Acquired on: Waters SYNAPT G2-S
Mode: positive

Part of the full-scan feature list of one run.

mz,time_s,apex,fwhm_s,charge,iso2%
611.343,732,3.7e2,20,-,-
774.565,732,3.3e2,11,-,-
614.057,732,2.8e2,14,-,-
817.608,732,2.7e2,19,-,-
786.572,732,2.0e2,27,-,-
603.525,734,4.2e2,22,-,-
274.186,734,3.7e2,23,-,-
181.122,734,3.3e2,18,-,-
627.532,734,3.1e2,14,-,-
219.210,734,2.2e2,15,-,-
661.556,734,2.2e2,9,-,-
313.215,734,2.1e2,13,-,-
757.520,736,4.8e2,25,-,-
820.659,736,4.0e2,9,-,-
599.500,736,3.9e2,41,-,-
767.528,736,3.5e2,9,-,-
103.955,736,3.3e2,33,-,-
651.529,736,3.2e2,21,-,-
493.384,736,3.0e2,24,-,-
531.349,736,2.9e2,13,-,-
593.336,736,2.4e2,8,-,-
967.700,737,4.8e2,13,-,-
523.357,737,4.0e2,18,-,-
565.309,737,3.9e2,50,-,-
279.229,737,2.9e2,17,-,-
100.510,737,2.3e2,12,-,-
657.563,737,2.1e2,24,-,-
252.157,738,4.5e2,12,-,-
237.219,738,4.2e2,35,-,-
283.262,738,3.3e2,20,-,-
237.181,738,3.3e2,21,-,-
761.555,738,3.0e2,15,-,-
121.101,738,2.6e2,30,-,-
755.513,738,2.5e2,23,-,-
413.265,738,2.3e2,19,-,-
790.542,741,3.4e2,24,-,-
171.149,741,3.3e2,50,-,-
541.268,741,3.1e2,19,-,-
773.555,741,2.7e2,16,-,-
733.535,741,2.7e2,22,-,-
